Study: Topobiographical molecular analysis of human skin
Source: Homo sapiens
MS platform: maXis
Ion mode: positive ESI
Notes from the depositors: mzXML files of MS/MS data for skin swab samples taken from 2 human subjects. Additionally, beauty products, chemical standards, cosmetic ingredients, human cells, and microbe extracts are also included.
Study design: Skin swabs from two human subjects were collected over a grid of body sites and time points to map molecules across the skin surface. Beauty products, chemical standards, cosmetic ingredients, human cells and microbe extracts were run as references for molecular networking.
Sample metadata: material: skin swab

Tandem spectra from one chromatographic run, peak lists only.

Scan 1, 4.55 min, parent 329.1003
m/z:105.0327 intensity:42; m/z:149.0589 intensity:100; m/z:181.1617 intensity:8; m/z:197.0482 intensity:9; m/z:229.1235 intensity:7; m/z:234.0825 intensity:8; m/z:262.1658 intensity:8; m/z:277.2159 intensity:8; m/z:294.2068 intensity:8; m/z:327.0645 intensity:9

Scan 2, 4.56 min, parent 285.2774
m/z:103.0746 intensity:8; m/z:106.0865 intensity:8; m/z:113.0549 intensity:11; m/z:169.0821 intensity:9; m/z:240.2302 intensity:100; m/z:241.2361 intensity:12; m/z:249.1514 intensity:11; m/z:249.1767 intensity:9; m/z:267.1996 intensity:9; m/z:283.1461 intensity:13

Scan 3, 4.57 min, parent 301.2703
m/z:105.0327 intensity:11; m/z:113.0583 intensity:8; m/z:145.0981 intensity:6; m/z:161.1048 intensity:5; m/z:163.0734 intensity:5; m/z:177.0894 intensity:9; m/z:178.0939 intensity:6; m/z:240.2312 intensity:100; m/z:241.2335 intensity:19; m/z:275.1245 intensity:5

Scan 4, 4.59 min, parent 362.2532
m/z:93.0681 intensity:3; m/z:105.0325 intensity:29; m/z:106.0357 intensity:9; m/z:109.1005 intensity:3; m/z:163.0732 intensity:100; m/z:164.0776 intensity:19; m/z:247.1387 intensity:3; m/z:264.1106 intensity:3; m/z:343.1528 intensity:11; m/z:344.1569 intensity:4

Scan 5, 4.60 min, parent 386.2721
m/z:157.1250 intensity:100; m/z:167.0691 intensity:83; m/z:211.0790 intensity:90; m/z:217.0800 intensity:100; m/z:232.0860 intensity:93; m/z:261.1465 intensity:93; m/z:288.0955 intensity:86; m/z:288.1292 intensity:93; m/z:298.0952 intensity:90; m/z:325.1639 intensity:83

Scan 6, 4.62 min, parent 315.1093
m/z:105.0330 intensity:50; m/z:106.0366 intensity:13; m/z:149.0582 intensity:100; m/z:150.0632 intensity:22; m/z:153.0921 intensity:9; m/z:177.0889 intensity:54; m/z:178.0945 intensity:16; m/z:227.0730 intensity:17; m/z:234.0798 intensity:9; m/z:313.1815 intensity:9

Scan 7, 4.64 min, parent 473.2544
m/z:101.0583 intensity:18; m/z:111.0421 intensity:22; m/z:129.0534 intensity:7; m/z:183.1001 intensity:9; m/z:201.1098 intensity:75; m/z:255.1570 intensity:19; m/z:273.1668 intensity:16; m/z:401.2147 intensity:100; m/z:402.2184 intensity:20; m/z:453.2398 intensity:6

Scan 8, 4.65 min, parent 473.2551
m/z:101.0587 intensity:15; m/z:111.0426 intensity:31; m/z:129.0537 intensity:7; m/z:183.0997 intensity:6; m/z:201.1100 intensity:57; m/z:202.1116 intensity:8; m/z:255.1563 intensity:16; m/z:273.1670 intensity:17; m/z:401.2149 intensity:100; m/z:402.2177 intensity:20

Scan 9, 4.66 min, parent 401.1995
m/z:101.0575 intensity:14; m/z:111.0417 intensity:28; m/z:129.0531 intensity:13; m/z:183.0999 intensity:15; m/z:201.1108 intensity:100; m/z:202.1139 intensity:15; m/z:227.1261 intensity:8; m/z:255.1540 intensity:15; m/z:265.1178 intensity:8; m/z:273.1667 intensity:17

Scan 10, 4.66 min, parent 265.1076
m/z:111.0452 intensity:15; m/z:165.0394 intensity:14; m/z:167.0043 intensity:16; m/z:185.0102 intensity:49; m/z:201.1048 intensity:15; m/z:203.0224 intensity:35; m/z:221.0301 intensity:14; m/z:229.0900 intensity:100; m/z:239.0502 intensity:15; m/z:257.0697 intensity:47

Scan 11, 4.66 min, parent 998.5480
m/z:201.1105 intensity:54; m/z:273.1674 intensity:61; m/z:401.2148 intensity:38; m/z:473.2713 intensity:53; m/z:491.2829 intensity:50; m/z:508.3119 intensity:75; m/z:509.3133 intensity:25; m/z:510.2570 intensity:18; m/z:513.2645 intensity:100; m/z:514.2689 intensity:19

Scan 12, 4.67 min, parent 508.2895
m/z:101.0581 intensity:8; m/z:111.0425 intensity:17; m/z:201.1109 intensity:13; m/z:273.1685 intensity:100; m/z:274.1708 intensity:14; m/z:401.2161 intensity:69; m/z:402.2174 intensity:15; m/z:473.2725 intensity:77; m/z:474.2755 intensity:18; m/z:491.2833 intensity:9

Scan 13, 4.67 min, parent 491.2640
m/z:101.0594 intensity:12; m/z:111.0426 intensity:12; m/z:201.1108 intensity:19; m/z:273.1675 intensity:100; m/z:274.1704 intensity:15; m/z:401.2153 intensity:88; m/z:402.2180 intensity:16; m/z:403.2209 intensity:5; m/z:473.2720 intensity:48; m/z:474.2777 intensity:21

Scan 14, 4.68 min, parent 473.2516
m/z:149.0935 intensity:27; m/z:165.0936 intensity:32; m/z:183.1204 intensity:26; m/z:201.1131 intensity:53; m/z:255.1587 intensity:60; m/z:273.1704 intensity:34; m/z:297.0652 intensity:32; m/z:401.2122 intensity:100; m/z:402.2193 intensity:38; m/z:441.2472 intensity:32

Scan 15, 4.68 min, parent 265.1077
m/z:135.0791 intensity:27; m/z:141.0224 intensity:50; m/z:146.9745 intensity:25; m/z:204.0728 intensity:23; m/z:229.0882 intensity:100; m/z:245.2140 intensity:25; m/z:249.1807 intensity:33; m/z:257.0693 intensity:35; m/z:263.1136 intensity:35; m/z:263.1541 intensity:30

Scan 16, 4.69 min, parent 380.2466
m/z:101.0567 intensity:24; m/z:155.0705 intensity:13; m/z:163.1311 intensity:39; m/z:177.0889 intensity:14; m/z:201.1088 intensity:100; m/z:202.1149 intensity:21; m/z:217.1025 intensity:22; m/z:232.0792 intensity:14; m/z:245.1373 intensity:37; m/z:345.2259 intensity:49

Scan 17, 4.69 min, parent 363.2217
m/z:105.0322 intensity:64; m/z:106.0349 intensity:32; m/z:111.0424 intensity:35; m/z:129.0520 intensity:30; m/z:163.0736 intensity:100; m/z:164.0777 intensity:69; m/z:183.1024 intensity:26; m/z:201.1100 intensity:96; m/z:245.1345 intensity:38; m/z:361.1876 intensity:38

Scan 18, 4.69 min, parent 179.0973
m/z:90.0446 intensity:9; m/z:91.0499 intensity:10; m/z:103.0527 intensity:10; m/z:105.0314 intensity:34; m/z:117.0675 intensity:13; m/z:118.0755 intensity:9; m/z:123.0425 intensity:100; m/z:124.0451 intensity:8; m/z:161.0942 intensity:32; m/z:177.0899 intensity:17

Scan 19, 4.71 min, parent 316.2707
m/z:105.0327 intensity:7; m/z:149.0584 intensity:16; m/z:177.0907 intensity:8; m/z:197.1878 intensity:6; m/z:214.2150 intensity:5; m/z:250.2516 intensity:20; m/z:263.2336 intensity:6; m/z:280.2626 intensity:100; m/z:281.2644 intensity:30; m/z:298.2690 intensity:12

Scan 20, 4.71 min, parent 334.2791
m/z:105.0336 intensity:26; m/z:141.0909 intensity:6; m/z:149.0580 intensity:100; m/z:150.0658 intensity:20; m/z:179.1116 intensity:9; m/z:223.0809 intensity:6; m/z:246.0866 intensity:6; m/z:253.0591 intensity:6; m/z:298.2736 intensity:8; m/z:316.2823 intensity:17

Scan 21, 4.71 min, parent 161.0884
m/z:105.0323 intensity:100; m/z:105.0684 intensity:7; m/z:107.0687 intensity:8; m/z:115.0531 intensity:15; m/z:117.0724 intensity:9; m/z:128.0501 intensity:9; m/z:131.0462 intensity:8; m/z:140.1196 intensity:9; m/z:146.0678 intensity:13; m/z:147.0710 intensity:8

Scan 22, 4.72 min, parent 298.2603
m/z:96.0550 intensity:10; m/z:161.0936 intensity:15; m/z:177.0899 intensity:19; m/z:181.0869 intensity:10; m/z:250.2526 intensity:15; m/z:257.2419 intensity:22; m/z:262.2445 intensity:11; m/z:271.0883 intensity:11; m/z:280.2609 intensity:100; m/z:281.2677 intensity:29

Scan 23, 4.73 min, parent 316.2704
m/z:105.0320 intensity:8; m/z:149.0583 intensity:37; m/z:177.0896 intensity:22; m/z:197.1886 intensity:7; m/z:250.2502 intensity:12; m/z:262.2489 intensity:6; m/z:263.2339 intensity:6; m/z:280.2618 intensity:100; m/z:281.2660 intensity:15; m/z:298.2700 intensity:14

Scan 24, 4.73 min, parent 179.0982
m/z:105.0335 intensity:72; m/z:105.0662 intensity:10; m/z:108.0006 intensity:12; m/z:118.0785 intensity:11; m/z:123.0429 intensity:100; m/z:124.0458 intensity:24; m/z:147.0469 intensity:10; m/z:161.0947 intensity:43; m/z:162.0958 intensity:17; m/z:177.0894 intensity:41

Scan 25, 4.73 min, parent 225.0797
m/z:105.0328 intensity:100; m/z:135.0777 intensity:8; m/z:149.0626 intensity:8; m/z:161.1033 intensity:8; m/z:177.0907 intensity:8; m/z:183.1016 intensity:8; m/z:183.9527 intensity:8; m/z:191.1376 intensity:9; m/z:209.1539 intensity:16; m/z:209.1862 intensity:8

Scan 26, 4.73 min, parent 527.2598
m/z:105.0683 intensity:100; m/z:287.1244 intensity:73; m/z:337.1007 intensity:69; m/z:354.1310 intensity:60; m/z:364.1302 intensity:64; m/z:365.1384 intensity:96; m/z:369.2546 intensity:84; m/z:476.3410 intensity:64; m/z:511.3263 intensity:93; m/z:525.2906 intensity:100

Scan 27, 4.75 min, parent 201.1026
m/z:101.0578 intensity:42; m/z:102.0597 intensity:15; m/z:105.0323 intensity:13; m/z:109.0984 intensity:11; m/z:111.0433 intensity:100; m/z:129.0529 intensity:88; m/z:130.0565 intensity:24; m/z:137.0931 intensity:11; m/z:147.0634 intensity:12; m/z:185.0128 intensity:12

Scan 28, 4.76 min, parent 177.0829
m/z:96.9573 intensity:2; m/z:105.0327 intensity:100; m/z:106.0348 intensity:17; m/z:109.1005 intensity:2; m/z:119.1028 intensity:2; m/z:123.0437 intensity:23; m/z:124.0475 intensity:4; m/z:130.0806 intensity:2; m/z:142.0750 intensity:2; m/z:175.1073 intensity:4

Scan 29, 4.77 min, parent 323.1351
m/z:105.0326 intensity:20; m/z:106.0355 intensity:4; m/z:123.0431 intensity:4; m/z:129.0516 intensity:1; m/z:177.0899 intensity:100; m/z:178.0922 intensity:15; m/z:179.0916 intensity:2; m/z:195.0986 intensity:1; m/z:201.1105 intensity:12; m/z:202.1143 intensity:3

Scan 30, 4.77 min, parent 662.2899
m/z:105.0340 intensity:15; m/z:177.0889 intensity:62; m/z:323.1471 intensity:38; m/z:337.1027 intensity:15; m/z:340.1715 intensity:12; m/z:345.1284 intensity:100; m/z:346.1293 intensity:10; m/z:365.1338 intensity:28; m/z:415.2291 intensity:9; m/z:649.2971 intensity:13

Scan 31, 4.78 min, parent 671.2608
m/z:104.1046 intensity:45; m/z:105.0305 intensity:64; m/z:163.0741 intensity:100; m/z:343.1538 intensity:58; m/z:345.1273 intensity:99; m/z:346.1300 intensity:49; m/z:349.1930 intensity:47; m/z:652.2958 intensity:52; m/z:668.3381 intensity:71; m/z:669.2688 intensity:95

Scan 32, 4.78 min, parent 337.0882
m/z:100.0731 intensity:14; m/z:105.0309 intensity:56; m/z:121.0987 intensity:14; m/z:150.0673 intensity:14; m/z:177.0897 intensity:100; m/z:178.9982 intensity:15; m/z:201.1110 intensity:19; m/z:256.1013 intensity:14; m/z:293.2546 intensity:17; m/z:335.2144 intensity:23

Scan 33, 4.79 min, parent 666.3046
m/z:111.0428 intensity:17; m/z:113.0575 intensity:9; m/z:155.0679 intensity:44; m/z:156.0719 intensity:14; m/z:217.1026 intensity:12; m/z:227.1253 intensity:9; m/z:365.1324 intensity:13; m/z:649.3055 intensity:100; m/z:650.3071 intensity:26; m/z:651.3138 intensity:9

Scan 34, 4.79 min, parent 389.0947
m/z:105.0330 intensity:44; m/z:149.0208 intensity:58; m/z:167.0383 intensity:44; m/z:177.0873 intensity:46; m/z:251.0462 intensity:53; m/z:273.0216 intensity:69; m/z:291.0220 intensity:42; m/z:295.2189 intensity:46; m/z:365.0529 intensity:51; m/z:387.1754 intensity:100

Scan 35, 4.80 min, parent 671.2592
m/z:105.0329 intensity:53; m/z:111.0425 intensity:57; m/z:149.0559 intensity:40; m/z:163.0737 intensity:100; m/z:177.0922 intensity:53; m/z:298.8476 intensity:42; m/z:365.1342 intensity:64; m/z:389.1481 intensity:48; m/z:668.3326 intensity:40; m/z:669.2713 intensity:64

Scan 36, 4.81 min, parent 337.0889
m/z:105.0313 intensity:11; m/z:217.0889 intensity:7; m/z:260.1260 intensity:7; m/z:272.1813 intensity:7; m/z:289.1935 intensity:8; m/z:295.0203 intensity:7; m/z:309.0621 intensity:8; m/z:317.2051 intensity:16; m/z:317.2934 intensity:8; m/z:335.2166 intensity:100

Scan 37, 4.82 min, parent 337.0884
m/z:171.1177 intensity:6; m/z:197.0121 intensity:10; m/z:211.1975 intensity:6; m/z:218.0008 intensity:7; m/z:221.1058 intensity:6; m/z:266.1210 intensity:6; m/z:303.1833 intensity:8; m/z:316.2757 intensity:7; m/z:322.3115 intensity:7; m/z:335.2177 intensity:100

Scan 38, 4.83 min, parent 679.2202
m/z:288.2879 intensity:5; m/z:289.2902 intensity:6; m/z:334.1942 intensity:5; m/z:335.2167 intensity:22; m/z:336.2221 intensity:8; m/z:337.1032 intensity:40; m/z:338.1103 intensity:12; m/z:365.1348 intensity:100; m/z:366.1385 intensity:20; m/z:367.1452 intensity:8

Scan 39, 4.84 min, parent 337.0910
m/z:228.0114 intensity:12; m/z:230.1147 intensity:10; m/z:293.2067 intensity:13; m/z:298.2737 intensity:10; m/z:299.0295 intensity:11; m/z:306.1676 intensity:10; m/z:314.0503 intensity:17; m/z:319.2277 intensity:10; m/z:334.3322 intensity:11; m/z:335.2150 intensity:100

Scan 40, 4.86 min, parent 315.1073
m/z:105.0326 intensity:36; m/z:121.0635 intensity:11; m/z:149.0574 intensity:100; m/z:150.0622 intensity:15; m/z:177.0900 intensity:46; m/z:178.0911 intensity:9; m/z:220.0995 intensity:9; m/z:235.0841 intensity:13; m/z:280.2610 intensity:21; m/z:298.2723 intensity:11

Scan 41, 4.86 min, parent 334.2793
m/z:105.0321 intensity:24; m/z:106.0349 intensity:8; m/z:149.0576 intensity:100; m/z:150.0609 intensity:16; m/z:155.1102 intensity:5; m/z:166.1246 intensity:5; m/z:214.0939 intensity:5; m/z:279.2269 intensity:5; m/z:316.2844 intensity:10; m/z:332.3147 intensity:24

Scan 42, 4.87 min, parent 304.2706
m/z:113.0559 intensity:15; m/z:127.1091 intensity:9; m/z:249.1806 intensity:14; m/z:251.2425 intensity:17; m/z:256.2595 intensity:29; m/z:267.1926 intensity:10; m/z:268.2610 intensity:97; m/z:269.2616 intensity:10; m/z:286.2718 intensity:100; m/z:287.2735 intensity:38

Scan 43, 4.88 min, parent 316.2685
m/z:105.0322 intensity:59; m/z:109.0990 intensity:14; m/z:123.0403 intensity:12; m/z:149.0588 intensity:100; m/z:162.0550 intensity:11; m/z:177.0900 intensity:45; m/z:263.1969 intensity:11; m/z:279.2341 intensity:14; m/z:280.2594 intensity:37; m/z:298.2713 intensity:62

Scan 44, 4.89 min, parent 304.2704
m/z:113.0573 intensity:41; m/z:137.0956 intensity:31; m/z:205.0826 intensity:30; m/z:247.0783 intensity:39; m/z:256.2604 intensity:55; m/z:268.2596 intensity:100; m/z:281.0894 intensity:38; m/z:286.2699 intensity:92; m/z:287.2766 intensity:70; m/z:289.1952 intensity:32

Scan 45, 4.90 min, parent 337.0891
m/z:121.1009 intensity:24; m/z:126.0915 intensity:25; m/z:135.1195 intensity:25; m/z:161.0899 intensity:25; m/z:211.1051 intensity:26; m/z:213.1628 intensity:26; m/z:283.0327 intensity:25; m/z:334.0889 intensity:24; m/z:335.1884 intensity:39; m/z:335.2128 intensity:100

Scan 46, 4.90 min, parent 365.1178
m/z:120.9915 intensity:11; m/z:164.0787 intensity:11; m/z:178.9955 intensity:12; m/z:243.0951 intensity:20; m/z:277.1136 intensity:12; m/z:305.1703 intensity:20; m/z:311.2329 intensity:12; m/z:334.0962 intensity:12; m/z:350.2287 intensity:12; m/z:363.1776 intensity:100

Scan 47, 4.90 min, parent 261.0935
m/z:143.1078 intensity:56; m/z:216.1146 intensity:40; m/z:219.1355 intensity:46; m/z:224.0542 intensity:46; m/z:225.1459 intensity:100; m/z:228.1648 intensity:40; m/z:229.1509 intensity:42; m/z:246.1491 intensity:52; m/z:259.0881 intensity:44; m/z:259.1245 intensity:42

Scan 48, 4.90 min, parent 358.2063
m/z:105.0324 intensity:36; m/z:163.0736 intensity:100; m/z:164.0779 intensity:9; m/z:195.1741 intensity:10; m/z:213.1823 intensity:5; m/z:214.1880 intensity:7; m/z:297.2051 intensity:39; m/z:298.2089 intensity:7; m/z:356.2780 intensity:94; m/z:358.2039 intensity:5

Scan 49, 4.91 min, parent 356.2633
m/z:103.0744 intensity:16; m/z:105.0302 intensity:11; m/z:141.0891 intensity:10; m/z:144.0993 intensity:10; m/z:163.0742 intensity:62; m/z:195.1726 intensity:16; m/z:213.1823 intensity:19; m/z:258.1001 intensity:12; m/z:297.2039 intensity:100; m/z:298.2075 intensity:20

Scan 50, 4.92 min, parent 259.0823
m/z:103.0717 intensity:53; m/z:112.0820 intensity:55; m/z:131.1077 intensity:53; m/z:149.0378 intensity:57; m/z:149.1276 intensity:57; m/z:160.9864 intensity:53; m/z:164.0747 intensity:53; m/z:217.0816 intensity:100; m/z:223.0672 intensity:51; m/z:240.1011 intensity:53

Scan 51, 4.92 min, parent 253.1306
m/z:99.0772 intensity:9; m/z:105.0315 intensity:35; m/z:111.1158 intensity:8; m/z:115.0743 intensity:97; m/z:163.0731 intensity:61; m/z:177.0896 intensity:100; m/z:178.0947 intensity:10; m/z:219.2074 intensity:9; m/z:221.0615 intensity:9; m/z:244.0854 intensity:9

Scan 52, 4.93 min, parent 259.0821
m/z:105.0331 intensity:51; m/z:113.0565 intensity:33; m/z:163.0762 intensity:51; m/z:164.0747 intensity:71; m/z:172.0344 intensity:36; m/z:209.1483 intensity:50; m/z:226.1512 intensity:34; m/z:232.0795 intensity:37; m/z:238.0814 intensity:36; m/z:257.2501 intensity:100

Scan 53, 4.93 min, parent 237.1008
m/z:95.0833 intensity:7; m/z:97.0631 intensity:7; m/z:105.0318 intensity:68; m/z:115.0739 intensity:97; m/z:123.0383 intensity:11; m/z:135.0524 intensity:7; m/z:152.1166 intensity:7; m/z:163.0735 intensity:42; m/z:177.0883 intensity:100; m/z:178.0904 intensity:7

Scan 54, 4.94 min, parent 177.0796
m/z:98.9773 intensity:11; m/z:105.0319 intensity:100; m/z:106.0365 intensity:18; m/z:109.0985 intensity:8; m/z:123.0418 intensity:19; m/z:126.9457 intensity:10; m/z:137.0887 intensity:10; m/z:141.0950 intensity:10; m/z:163.1301 intensity:12; m/z:171.0410 intensity:9

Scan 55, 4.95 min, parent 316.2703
m/z:105.0323 intensity:31; m/z:109.0986 intensity:13; m/z:149.0587 intensity:96; m/z:150.0623 intensity:20; m/z:177.0899 intensity:40; m/z:254.2457 intensity:12; m/z:268.2591 intensity:19; m/z:280.2610 intensity:100; m/z:298.2727 intensity:90; m/z:299.2745 intensity:30

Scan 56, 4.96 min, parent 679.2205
m/z:163.0718 intensity:8; m/z:261.1179 intensity:5; m/z:337.1030 intensity:56; m/z:338.1055 intensity:9; m/z:365.1359 intensity:100; m/z:366.1350 intensity:17; m/z:419.2054 intensity:5; m/z:437.1982 intensity:9; m/z:438.1874 intensity:6; m/z:677.3879 intensity:6

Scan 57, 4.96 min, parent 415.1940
m/z:119.0844 intensity:100; m/z:120.0862 intensity:11; m/z:135.0795 intensity:12; m/z:151.0715 intensity:10; m/z:161.1328 intensity:9; m/z:223.1386 intensity:9; m/z:229.1411 intensity:11; m/z:296.1250 intensity:10; m/z:401.2111 intensity:11; m/z:413.2066 intensity:12

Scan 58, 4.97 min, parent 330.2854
m/z:105.0301 intensity:14; m/z:149.0587 intensity:100; m/z:150.0600 intensity:7; m/z:155.1402 intensity:5; m/z:264.2663 intensity:6; m/z:277.2458 intensity:5; m/z:294.2761 intensity:35; m/z:295.2803 intensity:8; m/z:296.2861 intensity:5; m/z:312.2879 intensity:8

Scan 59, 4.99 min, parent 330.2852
m/z:105.0315 intensity:33; m/z:106.0365 intensity:9; m/z:133.0995 intensity:7; m/z:149.0577 intensity:100; m/z:264.2735 intensity:11; m/z:277.2188 intensity:14; m/z:277.2510 intensity:8; m/z:294.2762 intensity:71; m/z:295.2772 intensity:22; m/z:312.2869 intensity:12

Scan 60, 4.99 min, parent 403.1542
m/z:105.0328 intensity:10; m/z:111.0443 intensity:14; m/z:129.0524 intensity:37; m/z:163.0721 intensity:11; m/z:183.1006 intensity:15; m/z:201.1106 intensity:100; m/z:202.1146 intensity:17; m/z:273.1694 intensity:10; m/z:329.1571 intensity:8; m/z:401.2127 intensity:36
